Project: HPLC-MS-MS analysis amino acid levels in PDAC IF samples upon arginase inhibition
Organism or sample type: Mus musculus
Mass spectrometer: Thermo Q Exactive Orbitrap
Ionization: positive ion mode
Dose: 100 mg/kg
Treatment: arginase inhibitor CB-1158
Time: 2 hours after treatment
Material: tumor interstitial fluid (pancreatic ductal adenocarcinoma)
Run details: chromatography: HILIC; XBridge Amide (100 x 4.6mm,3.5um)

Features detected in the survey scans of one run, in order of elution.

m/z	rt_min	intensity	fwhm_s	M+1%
400.0290	9.03	1.3e5	9	-
404.0360	9.03	1.3e5	7	-
196.9523	9.03	1.2e5	17	-
261.0273	9.03	9.0e4	7	-
283.9452	9.05	7.6e5	10	-
357.0057	9.05	7.0e5	10	-
256.0278	9.05	4.8e5	11	-
136.8806	9.05	3.2e5	11	-
294.9870	9.05	2.8e5	9	-
338.9760	9.05	2.7e5	13	-
392.9058	9.05	2.6e5	13	-
116.8907	9.05	2.2e5	14	-
349.9910	9.05	2.2e5	10	-
138.9321	9.05	2.1e5	10	-
492.0191	9.05	2.1e5	10	-
475.8919	9.05	1.8e5	10	-
248.8962	9.05	1.8e5	13	-
479.8988	9.05	1.8e5	10	-
249.9280	9.05	1.6e5	14	-
281.9360	9.05	1.6e5	11	-
330.9633	9.05	1.4e5	11	-
285.9433	9.05	1.4e5	9	-
347.9043	9.05	1.3e5	10	-
383.9198	9.05	1.2e5	7	-
233.9865	9.05	1.1e5	11	-
356.9869	9.05	1.1e5	7	-
354.0043	9.05	1.0e5	7	-
139.0865	9.05	8.3e4	17	-
197.9958	9.05	8.2e4	11	-
80.9867	9.05	7.7e4	14	-
140.9172	9.05	7.4e4	13	-
210.8724	9.08	4.2e5	11	-
454.9827	9.08	3.9e5	11	-
222.8993	9.08	2.9e5	14	-
136.9986	9.08	2.7e5	10	-
136.9485	9.08	2.4e5	17	-
329.9648	9.08	2.2e5	11	-
205.0816	9.08	1.5e5	10	-
266.9254	9.08	1.2e5	10	-
332.9606	9.08	1.0e5	7	-
67.0417	9.08	9.8e4	13	-
234.9565	9.08	9.7e4	13	-
447.9676	9.08	9.5e4	9	-
215.0306	9.08	9.3e4	10	-
169.9735	9.08	8.9e4	13	-
200.0115	9.08	7.8e4	7	-
198.9593	9.08	6.9e4	9	-
165.9665	9.10	7.2e5	16	-
372.8286	9.10	6.5e5	10	-
264.9274	9.10	5.0e5	13	-
334.8732	9.10	4.4e5	13	-
416.8550	9.10	4.4e5	10	-
96.9276	9.10	4.0e5	11	-
79.9912	9.10	3.5e5	13	-
124.9226	9.10	3.2e5	16	-
406.8258	9.10	2.9e5	10	-
292.8818	9.10	2.8e5	10	-
77.9262	9.10	2.4e5	7	-
173.0208	9.10	2.0e5	14	-
250.9303	9.10	1.8e5	10	-
98.0002	9.10	1.6e5	22	-
436.9529	9.10	1.5e5	9	-
432.8503	9.10	1.5e5	10	-
482.8417	9.10	1.2e5	6	-
139.9145	9.10	1.1e5	16	-
470.8052	9.10	1.1e5	6	-
167.9647	9.10	1.1e5	16	-
364.9019	9.10	9.6e4	7	-
490.8826	9.10	8.8e4	7	-
425.9792	9.10	7.7e4	10	-
123.9198	9.10	6.9e4	9	-
74.0785	9.12	7.7e5	17	-
246.9168	9.12	6.7e5	10	-
286.8882	9.12	6.6e5	10	-
434.8661	9.12	5.8e5	10	-
310.8468	9.12	5.2e5	11	-
196.9610	9.12	4.9e5	17	-
381.0786	9.12	3.8e5	13	-
362.9041	9.12	3.8e5	11	-
294.9289	9.12	3.5e5	16	-
138.9192	9.12	3.5e5	17	-
284.8725	9.12	3.1e5	10	-
374.8265	9.12	2.5e5	10	-
360.1493	9.12	2.2e5	13	-
193.9978	9.12	2.2e5	14	-
384.8648	9.12	2.2e5	7	-
418.8527	9.12	1.9e5	7	-
408.8233	9.12	1.7e5	10	-
288.8863	9.12	1.7e5	9	-
312.8445	9.12	1.4e5	10	-
236.9024	9.12	1.4e5	10	-
461.9373	9.12	1.4e5	13	-
419.0339	9.12	1.4e5	9	-
180.9662	9.12	1.3e5	14	-
205.9614	9.12	1.3e5	13	-
263.9432	9.12	1.2e5	11	-
83.2221	9.12	1.1e5	9	-
460.8807	9.12	1.0e5	9	-
180.8714	9.12	1.0e5	10	-
192.9062	9.12	9.9e4	10	-
